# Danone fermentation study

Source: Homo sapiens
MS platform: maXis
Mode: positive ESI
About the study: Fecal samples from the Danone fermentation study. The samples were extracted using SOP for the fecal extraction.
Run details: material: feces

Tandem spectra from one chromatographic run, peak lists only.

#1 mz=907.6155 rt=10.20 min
177.1174 <11>
215.1670 <9>
365.1417 <10>
805.1480 <9>
863.5693 <9>
884.6026 <9>
885.1257 <13>
902.6189 <9>
903.1077 <10>
903.6303 <24>
904.6282 <8>
905.1361 <11>
905.6459 <43>
907.6218 <100>

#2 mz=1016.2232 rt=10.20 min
87.0428 <56>
99.0784 <21>
117.0900 <36>
203.1262 <16>
233.1732 <18>
313.1934 <26>
563.3570 <31>
564.3683 <20>
679.4526 <25>
737.5084 <33>
795.5517 <22>
989.6921 <20>
995.1878 <26>
1016.2346 <100>

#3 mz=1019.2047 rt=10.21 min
87.0423 <4>
99.0775 <2>
117.0888 <3>
175.1295 <3>
621.4189 <3>
795.5416 <3>
1015.2094 <9>
1015.7093 <10>
1016.2261 <19>
1016.7263 <22>
1017.0327 <3>
1017.2317 <15>
1017.6929 <55>
1019.2047 <100>

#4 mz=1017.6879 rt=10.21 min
87.0436 <22>
175.1273 <6>
505.3378 <7>
563.3875 <5>
679.4619 <8>
737.4905 <7>
853.5824 <11>
911.6345 <6>
995.1607 <9>
995.6791 <5>
1013.7392 <6>
1015.1984 <16>
1015.7094 <29>
1017.6877 <100>

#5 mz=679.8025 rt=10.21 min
81.0287 <4>
117.0892 <5>
175.1321 <5>
247.8318 <4>
305.8793 <4>
337.1023 <50>
338.1069 <12>
365.1331 <100>
366.1411 <25>
389.2386 <4>
676.7903 <5>
677.1172 <13>
677.4025 <15>
677.4448 <13>

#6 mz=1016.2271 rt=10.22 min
87.0423 <55>
117.0896 <19>
233.1680 <13>
313.1967 <13>
371.2416 <15>
389.2512 <15>
447.2914 <19>
563.3715 <31>
621.4287 <16>
679.4652 <16>
853.5836 <14>
1013.2267 <17>
1013.7476 <20>
1016.2288 <100>

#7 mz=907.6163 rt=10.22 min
361.2347 <5>
402.9390 <5>
431.2433 <5>
681.4628 <6>
863.5973 <5>
885.1074 <7>
893.2554 <5>
903.1196 <11>
903.6287 <16>
904.6079 <7>
904.6912 <6>
905.1378 <20>
905.6436 <15>
907.6127 <100>

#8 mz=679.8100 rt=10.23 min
87.0436 <4>
117.0897 <7>
175.1310 <5>
267.1768 <4>
273.1807 <4>
305.8706 <4>
337.1042 <46>
338.1063 <12>
365.1352 <100>
366.1392 <17>
447.2946 <4>
676.7885 <5>
677.1252 <9>
677.4144 <18>

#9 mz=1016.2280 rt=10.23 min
87.0424 <77>
99.0799 <29>
117.0900 <30>
175.1337 <30>
505.3334 <27>
563.3723 <32>
621.4171 <24>
679.4616 <37>
737.5024 <35>
853.5922 <39>
995.6786 <24>
1013.7259 <23>
1014.2594 <48>
1016.2308 <100>

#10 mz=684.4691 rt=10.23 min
81.0294 <80>
87.0440 <71>
99.0790 <96>
101.0944 <70>
117.0905 <62>
215.1446 <69>
233.1718 <78>
267.1744 <68>
447.2926 <94>
467.3062 <60>
554.8748 <64>
563.3681 <57>
621.4196 <60>
679.4631 <100>

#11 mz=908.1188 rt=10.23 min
81.0303 <7>
87.0413 <6>
157.1112 <6>
864.5853 <7>
884.6281 <9>
885.1401 <11>
903.6204 <10>
904.1469 <10>
904.2052 <5>
904.6348 <7>
905.1298 <28>
905.6381 <30>
906.1402 <22>
908.1189 <100>

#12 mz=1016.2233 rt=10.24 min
81.0306 <18>
87.0412 <36>
117.0871 <22>
175.1345 <22>
447.2959 <17>
563.3729 <15>
564.3820 <18>
679.4421 <14>
737.5108 <22>
853.5975 <23>
995.1790 <16>
1012.7288 <30>
1013.2296 <18>
1016.2219 <100>
